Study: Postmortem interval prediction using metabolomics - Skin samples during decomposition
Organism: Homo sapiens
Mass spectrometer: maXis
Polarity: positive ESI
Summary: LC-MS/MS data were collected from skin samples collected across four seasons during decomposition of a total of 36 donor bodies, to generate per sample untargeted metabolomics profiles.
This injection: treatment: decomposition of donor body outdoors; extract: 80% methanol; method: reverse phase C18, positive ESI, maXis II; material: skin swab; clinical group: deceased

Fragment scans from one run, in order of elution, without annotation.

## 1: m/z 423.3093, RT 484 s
m/e|height
112.0731|7
134.9806|6
152.9876|6
175.1596|4
177.1672|4
180.9904|6
198.9279|4
198.9951|8
219.1297|3
223.1225|6
233.2267|4
251.2402|6
266.2256|3
279.1740|5
285.1502|4
287.1997|5
295.2058|1
305.2314|6
307.1947|4
349.1802|2
367.1789|8
391.3408|2
407.3282|3
407.3683|4
412.7300|2
419.2364|5
421.2592|5
421.3018|2
421.3411|5
423.3041|100

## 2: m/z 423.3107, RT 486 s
m/e|height
111.0215|7
159.0728|4
174.0838|8
179.1787|6
180.9948|21
195.1753|2
198.9841|5
201.1410|5
205.2020|7
212.1477|8
231.1803|3
258.2175|6
283.2166|7
287.2379|9
289.8227|4
295.2499|6
311.1281|7
312.1332|6
313.2847|6
324.2263|8
325.3035|5
336.3087|4
341.2345|4
349.1877|7
349.2960|5
351.1124|5
366.7404|5
367.1850|6
385.3406|6
403.3227|4
404.3365|10
421.2365|4
421.3331|15
423.3123|100

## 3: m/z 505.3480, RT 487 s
m/e|height
95.0857|7
97.0532|7
113.0357|4
156.8590|5
159.0775|4
168.1131|6
175.1510|6
207.9951|7
215.0631|8
225.1122|6
249.0887|4
251.1192|4
297.1806|4
309.2573|6
341.2419|7
357.2585|6
365.2997|4
441.2049|5
449.3561|4
458.3778|5
463.3240|14
463.3543|9
463.3849|6
465.3264|3
467.3591|4
481.1999|4
481.2654|5
481.3105|4
481.3682|8
483.3855|5
485.3792|7
498.5909|2
500.3129|3
503.3759|7
503.4131|7
505.3459|100

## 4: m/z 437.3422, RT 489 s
m/e|height
111.0448|15
121.0957|7
123.1536|3
163.0621|7
173.1192|12
183.1383|8
195.1392|12
203.1671|7
270.2867|7
299.1938|11
340.2894|10
357.3539|12
367.1829|7
384.3683|8
389.3706|7
397.2986|5
418.2995|7
419.3832|8
419.4385|10
421.3333|16
421.4071|10
423.2724|8
435.3199|9
437.3481|100

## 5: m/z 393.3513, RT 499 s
m/e|height
81.0664|12
95.0828|17
97.0869|10
107.0727|20
131.0618|13
139.1216|22
139.1584|21
159.1196|24
160.1292|3
168.0378|16
171.1168|14
176.8756|6
197.1115|13
252.1975|28
253.2044|14
280.1163|10
309.2630|14
322.1111|6
327.2922|10
334.3000|17
337.1028|10
376.3445|6
377.1131|7
377.3139|18
377.6760|10
391.3115|23
393.3494|100

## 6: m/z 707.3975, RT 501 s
m/e|height
99.0793|23
101.0978|19
115.0724|38
117.0923|35
133.0829|13
157.1036|22
157.1231|33
159.1406|21
167.0303|14
175.1375|44
191.1232|14
207.1045|13
219.0608|12
231.1763|11
233.1830|22
234.1702|11
271.1614|11
276.2244|12
291.2195|16
291.7142|13
292.2265|13
323.3054|17
347.2433|12
357.2597|15
365.1131|17
365.1483|39
383.2589|12
406.2723|12
491.4021|11
539.2667|11
651.3285|17
663.4167|11
704.5015|19
705.4550|15
705.5148|13
707.4030|100

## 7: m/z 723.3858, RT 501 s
m/e|height
117.0683|4
151.1022|4
163.0697|5
175.1024|4
199.1209|4
201.1309|4
203.1833|4
206.1167|4
241.1811|4
269.0699|4
293.2152|5
299.2601|4
322.1216|4
342.0263|4
355.1713|4
383.1481|4
401.2788|5
415.0924|4
415.3539|11
416.3437|4
430.3334|4
445.2663|4
465.1656|5
465.1962|4
506.3381|4
509.1929|4
521.2676|9
565.4257|4
611.2628|6
621.2962|6
664.4756|4
667.2800|6
667.3356|5
720.4752|5
721.4578|6
723.3933|100

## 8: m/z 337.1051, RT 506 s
m/e|height
97.1018|3
100.0757|3
125.1002|4
125.1264|3
154.1349|3
167.1463|3
177.1694|2
183.8234|1
184.1644|3
191.1652|3
221.2285|4
223.1160|2
223.2111|3
226.1868|3
226.2125|3
268.2546|2
269.3273|1
277.2942|3
282.2746|1
304.3069|4
320.2882|3
321.2543|3
321.2856|5
321.3198|13
322.3269|3
337.1025|100

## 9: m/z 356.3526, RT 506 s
m/e|height
95.0851|69
167.1714|51
195.1700|50
197.0674|24
222.0529|65
223.0462|58
266.2562|64
303.3134|65
318.9042|24
338.3378|57
354.0779|95
354.3631|100

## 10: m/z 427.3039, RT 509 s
m/e|height
83.0830|38
95.0859|99
97.0915|14
107.0855|20
159.1073|16
170.1029|12
189.1586|10
191.1766|14
197.1353|16
205.1289|13
207.1674|16
222.2311|20
227.1381|15
232.1996|16
237.1390|11
247.2081|16
259.2400|16
261.1791|12
261.2572|12
271.2104|12
271.2397|17
272.1530|14
287.2043|14
299.2597|12
311.3250|22
340.3065|11
345.2730|14
350.3535|12
354.1308|12
385.2337|13
387.2851|14
423.8257|7
425.2024|14
425.3235|16
425.3788|18
427.3035|100

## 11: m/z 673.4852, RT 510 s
m/e|height
77.9122|6
97.0660|7
116.0649|7
117.0931|8
157.1200|5
191.1418|7
209.0751|8
215.1184|7
226.1717|7
227.2083|9
233.1252|8
233.1913|9
261.0979|5
280.0957|5
301.0150|6
341.2001|7
344.2238|5
359.2055|7
367.2621|5
375.2586|5
389.2728|5
405.2433|6
409.3407|5
411.3492|5
413.3170|7
431.3040|5
447.2944|7
449.2022|10
469.2095|5
505.3480|5
615.1539|6
621.4321|6
670.4794|6
671.4540|8
671.5217|11
673.4755|100

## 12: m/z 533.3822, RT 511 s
m/e|height
119.0780|4
121.0924|6
127.1124|6
146.9746|5
167.1066|5
183.0531|4
193.1156|3
217.1454|2
229.1097|3
249.0836|4
271.0635|3
275.1035|4
276.1969|2
283.0349|3
304.2570|2
311.1622|3
313.1983|3
336.1900|4
348.6579|3
353.2637|4
381.2502|4
383.3263|3
383.3475|4
384.3319|3
393.1923|4
411.3265|7
412.3842|4
473.3166|3
495.3033|2
498.4021|2
513.2513|3
530.3574|4
531.3038|3
531.3914|12
531.4546|3
533.3885|100

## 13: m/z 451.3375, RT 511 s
m/e|height
80.9438|10
109.0683|13
123.0823|9
127.0531|8
231.1962|9
239.8917|3
261.1573|6
268.3016|9
272.2377|6
287.1248|3
299.2868|8
330.1779|3
350.2473|10
365.0939|4
367.3432|6
394.9594|4
432.3332|9
436.3710|3
437.3328|8
449.3213|6
449.4258|6
451.3425|100

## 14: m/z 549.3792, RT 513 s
m/e|height
99.0822|3
111.0702|5
138.0980|6
149.1273|3
177.1247|4
184.1862|3
191.8802|3
195.0757|4
195.1006|4
217.1311|3
224.1087|5
229.1328|3
233.0670|4
233.9988|4
265.1879|5
267.1304|4
277.2154|3
278.2206|4
295.2201|5
335.2779|3
337.0987|4
338.0921|3
349.2093|5
356.2954|6
361.2048|3
393.2991|4
419.2274|3
433.1334|3
433.2408|3
529.3585|5
532.2586|4
546.4213|3
547.3626|3
547.3954|6
547.4299|8
549.3781|100

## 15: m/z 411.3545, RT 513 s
m/e|height
109.0963|61
109.1072|65
159.0786|100
166.0677|70
173.1168|82
189.0152|63
197.1546|78
202.9156|23
264.9861|67
271.2455|58
281.2242|60
283.1593|83
287.2742|42
313.2950|59
383.3619|55
409.2396|29

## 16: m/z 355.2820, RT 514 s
m/e|height
104.9698|4
153.1225|11
187.1133|13
191.1778|9
255.0964|3
261.1083|9
337.2397|9
337.3108|14
339.2034|12
353.2796|8
355.2845|100

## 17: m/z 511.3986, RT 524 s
m/e|height
133.0705|3
152.1019|3
157.1235|3
164.0942|4
167.1375|1
169.1803|3
193.1238|2
225.1269|3
227.1329|3
235.1536|1
236.2169|2
253.1657|3
257.0533|1
300.2703|4
311.1490|3
321.1396|2
335.2006|3
339.2356|3
350.3083|2
359.2111|4
383.2169|4
414.3392|1
450.1609|3
466.4008|3
467.3542|3
469.3642|3
493.3945|2
493.4225|3
496.4650|3
503.2677|2
509.1992|3
509.2499|2
509.3951|5
509.7247|1
511.3954|100

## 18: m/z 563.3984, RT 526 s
m/e|height
99.0476|41
176.1114|15
181.0684|29
181.0845|26
182.0734|36
237.1350|27
252.1267|44
253.2044|68
263.1564|26
271.1584|32
278.1247|24
282.0351|31
300.2647|25
308.2067|24
309.1649|40
309.1942|33
310.2289|33
311.1161|50
341.2170|34
344.2372|20
363.2047|29
364.2032|27
383.2757|24
383.3095|100
385.3193|25
397.2149|23
397.3068|64
405.2904|58
413.3367|17
419.2885|63
420.2980|43
433.2477|34
434.0849|27
489.4493|39
548.4442|27
561.4003|72

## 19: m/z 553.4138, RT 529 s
m/e|height
123.0982|34
131.0628|11
144.0833|28
183.0902|33
183.1111|30
184.1640|28
209.1224|21
211.0621|29
211.1353|100
217.7821|12
239.1546|21
244.1246|37
251.0929|40
252.1275|31
257.2117|33
279.2378|38
287.2349|18
297.2727|28
301.1371|31
303.2204|21
327.2200|11
353.2515|24
383.2662|44
398.3867|18
413.3468|13
415.2023|24
423.2385|46
504.6001|33
511.3072|26
516.4732|23
536.3980|24
536.4417|39
549.2979|11
550.6458|21
551.5204|25
551.5953|20

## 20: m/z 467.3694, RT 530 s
m/e|height
111.0748|26
125.1166|11
135.0876|17
135.1219|22
161.0920|20
171.1198|17
172.1239|8
177.1173|15
195.1322|15
213.1659|31
229.1528|16
230.1990|9
233.2309|15
255.2446|18
260.1583|10
282.2764|19
284.8933|9
298.2249|13
313.2623|18
326.2410|11
349.2007|12
351.2951|18
351.3446|11
395.3554|12
411.1403|17
411.3266|13
411.3656|12
429.2737|13
429.3294|29
429.3775|100
445.2115|8
447.3568|14
450.4070|16
451.3555|14
465.3380|20
465.3863|16

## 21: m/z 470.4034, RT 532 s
m/e|height
103.0770|20
105.0296|11
125.0012|11
141.1564|14
143.0747|25
143.1585|18
159.0742|17
172.1437|14
173.1074|18
177.1651|17
189.1090|15
199.1523|17
211.1388|15
215.1811|9
229.1749|9
232.1847|14
258.1969|15
261.0818|8
280.3014|10
331.2107|11
393.4139|15
411.3538|28
412.3613|11
429.3258|21
429.3767|100
429.4133|16
430.3698|19
430.3952|20
439.3433|13
447.3828|15
448.4014|19
450.3675|16
454.3913|12
467.3252|12
467.4268|19
468.3481|14

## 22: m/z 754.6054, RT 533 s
m/e|height
85.1023|4
93.0730|5
123.1230|5
141.1708|4
175.0799|4
183.1749|4
189.1594|4
197.0991|5
200.1749|5
227.1352|5
227.2026|100
228.1722|5
228.2073|18
297.2505|5
312.1849|5
337.2968|4
363.2245|5
387.2549|5
409.2647|5
425.3104|4
472.2847|4
479.3342|5
487.1724|4
501.2358|4
710.5279|5
751.5798|9
754.6123|46

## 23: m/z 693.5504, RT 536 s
m/e|height
87.0236|4
101.0980|5
117.0917|8
118.0799|4
166.1215|4
175.1182|5
175.1366|10
176.1412|8
189.1101|4
197.1111|4
199.1505|4
206.1138|4
209.1232|4
211.1333|4
227.1972|100
228.2044|17
229.2057|14
233.1770|6
291.2211|12
294.2319|6
359.2776|4
389.2527|7
412.3130|4
505.3426|6
553.3956|4
562.3607|4
621.4329|6
622.4004|5
677.4360|5
680.4808|5
691.4908|5
693.5579|7

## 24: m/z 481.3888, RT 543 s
m/e|height
100.0771|92
141.0840|100
175.0144|68
229.2205|60
267.0581|87
279.2265|69
292.3020|91
319.2943|47
397.3815|41
411.3525|51
429.1583|91
429.4209|35
447.4588|41
460.4076|47
462.4509|55
465.4197|36
479.3778|37
479.4290|43

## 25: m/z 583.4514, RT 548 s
m/e|height
79.9947|2
93.0701|4
133.0867|4
137.0608|4
155.1413|4
191.1448|3
213.2236|3
222.0788|4
247.2348|3
255.2280|4
263.1649|3
263.2435|3
267.1482|3
279.2372|5
295.2170|2
296.1808|4
313.2787|3
340.2178|3
349.2094|2
353.3190|4
383.2729|3
384.2410|2
403.7183|2
411.3499|3
412.2769|3
430.7746|3
459.1769|2
468.4139|2
507.4019|2
563.3851|3
563.4803|3
565.3993|3
580.4319|3
581.3986|5
581.4674|2
583.4527|100

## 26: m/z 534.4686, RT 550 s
m/e|height
171.1367|23
186.1656|5
199.1709|6
227.2005|100
228.2036|19
239.2346|4
517.4343|7
532.4321|4
534.4644|22

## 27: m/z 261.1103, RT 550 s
m/e|height
125.0417|22
179.1813|48
188.7856|100

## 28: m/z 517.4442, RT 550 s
m/e|height
89.0597|9
97.0980|15
171.1388|100
186.1224|7
199.1741|6
227.0621|11
227.1990|73
229.1996|14
245.1622|7
251.1294|7
287.2511|6
403.2936|6
433.3494|6
501.4296|6
503.0635|5
515.3405|12
515.4041|9

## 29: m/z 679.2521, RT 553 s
m/e|height
95.0487|6
98.0638|5
138.0784|4
171.1267|15
199.1243|6
199.1636|5
207.2094|6
223.1023|6
297.2603|5
301.1531|5
337.1004|21
338.0989|13
365.1368|100
366.1167|9
366.1452|13
369.2535|5
383.2794|5
411.3129|6
411.3596|5
474.3772|5
619.5026|5
661.4566|5
675.4341|4
676.4439|5
676.4828|7

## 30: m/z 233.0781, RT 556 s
m/e|height
232.5834|5
232.9927|21
233.0755|100
233.1591|19
233.2990|7

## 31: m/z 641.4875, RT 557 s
m/e|height
95.0877|6
117.0952|5
155.1476|7
187.0903|6
196.1031|5
212.0803|4
215.1411|5
220.1669|6
237.2370|9
244.7343|6
245.1345|5
284.2616|5
315.2614|5
325.1895|8
327.2872|4
337.0831|6
337.1193|6
340.2111|5
355.2473|20
356.2579|6
361.2253|8
383.1656|5
383.2652|13
384.2346|7
411.2519|6
411.3107|33
412.3671|11
413.3748|5
430.1500|6
439.3279|12
467.4038|5
468.4058|5
478.2737|4
638.4764|5
639.4601|10
641.4911|100

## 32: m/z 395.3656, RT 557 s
m/e|height
107.0882|10
121.0934|19
131.0895|11
139.1465|21
141.1680|5
145.0970|29
147.1219|11
155.1906|18
159.1012|16
173.1339|14
187.1514|20
195.1002|21
207.2138|23
213.1432|4
213.1711|10
226.9551|13
239.1726|14
251.0921|16
254.1953|10
255.2007|13
259.2447|12
275.2224|4
298.2578|10
330.3073|18
333.3123|14
337.0871|8
393.1530|9
395.3617|100

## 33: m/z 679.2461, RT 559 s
m/e|height
173.1553|4
183.1064|8
193.0578|8
203.0721|6
209.1560|5
219.1002|6
223.1081|5
228.1843|7
250.2121|4
255.0321|6
255.2312|4
278.1699|5
279.2211|5
308.1978|4
337.0125|4
337.0742|23
337.1110|45
338.1161|12
365.1365|100
366.1386|21
367.1342|13
383.2919|5
395.2485|4
411.3658|7
437.2834|5
439.3117|5
474.2972|5
507.4174|4
508.8242|5
509.4147|8
534.3953|5
633.5099|5
663.3982|4
676.5671|9
677.3630|5
677.5002|14

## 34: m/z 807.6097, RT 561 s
m/e|height
177.1118|4
199.1262|5
199.1681|11
227.1985|67
228.1509|4
228.1999|10
255.1541|5
255.2309|100
256.2338|26
283.2584|17

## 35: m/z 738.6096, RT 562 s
m/e|height
123.0818|4
133.0844|5
175.1352|4
177.1152|4
183.0728|4
183.1568|5
193.1189|4
199.1716|4
227.1588|6
227.1984|20
228.1304|5
228.2175|4
229.2106|4
233.1685|5
255.1834|10
255.2339|100
256.1838|6
256.2311|16
294.2207|5
313.1986|6
327.1804|5
396.0327|6
411.3436|5
411.3838|5
412.3745|5
423.1082|5
428.3123|4
442.3887|6
453.1698|4
457.3095|6
486.3070|4
706.5020|6
735.4991|5
736.5366|4
736.6151|4

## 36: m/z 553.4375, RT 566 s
m/e|height
125.1208|51
127.1444|63
137.1001|56
147.0726|71
161.1303|83
167.1424|45
175.0926|69
183.1422|64
187.1059|52
189.1637|41
201.1627|37
209.1638|84
211.1501|46
227.0608|45
231.1891|64
245.2272|37
263.2419|63
267.1852|76
277.1612|40
279.2299|37
281.2404|98
282.2537|69
297.2516|47
299.2244|66
299.2564|100
411.3105|66
494.4633|28
537.3845|53
537.4127|29
537.4855|70
538.4287|29
538.4926|83
550.5061|47
551.3579|56
551.4113|38
551.4452|63

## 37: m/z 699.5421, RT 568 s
m/e|height
101.0298|3
117.0794|3
157.1213|2
206.1232|3
213.1130|3
227.1287|3
233.1696|3
240.1389|4
247.2291|4
257.2216|3
263.2328|3
283.2608|3
303.1778|2
310.2418|2
323.2734|2
335.1883|2
337.0758|2
366.1359|3
377.2352|3
381.1140|3
417.2161|3
423.2897|3
479.3607|2
497.4285|3
500.3680|2
503.4323|2
520.1125|3
534.3790|2
538.4127|3
695.5894|6
696.4741|3
696.5911|11
697.4711|8
697.5281|14
697.5757|11
699.5432|100

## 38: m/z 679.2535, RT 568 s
m/e|height
125.0775|8
205.1583|8
209.1150|6
234.0663|8
243.1115|8
254.1721|14
255.2336|11
256.2393|11
265.2191|7
267.1165|6
268.2348|6
283.2141|6
283.2672|34
291.2090|8
299.1630|8
303.1361|6
309.2202|6
315.2484|6
337.0734|14
337.1083|66
337.1993|7
338.0973|12
365.0580|6
365.1346|100
366.1389|53
367.1365|11
408.3681|8
477.3675|6
482.3498|6
538.4211|7
619.4554|6
675.4912|9
676.5413|11
676.6117|24
677.5081|12
677.6069|14

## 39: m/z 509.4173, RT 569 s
m/e|height
158.1366|2
221.1367|3
229.1693|5
268.2484|5
274.7970|3
296.2945|2
304.3096|3
365.3596|4
494.5021|11
503.7922|2
505.3275|2
507.3357|6
507.3775|4
507.4112|3
507.4790|4
509.4217|100

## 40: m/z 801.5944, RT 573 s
m/e|height
99.0841|67
111.0873|31
125.0899|30
175.1391|30
199.1616|26
200.1696|26
203.1869|28
215.1665|26
227.2078|20
263.2399|22
292.1990|25
299.2587|31
313.1061|38
324.2146|22
334.1979|20
336.3267|29
365.1263|42
366.1421|20
375.3190|20
391.2068|23
423.3596|24
434.3077|25
459.2767|25
547.4299|23
602.3592|22
698.5162|22
734.5626|29
737.4548|20
797.6147|27
798.5653|24
798.6358|100
798.6934|32
798.7677|22
799.5191|36
799.5934|80
799.6498|26
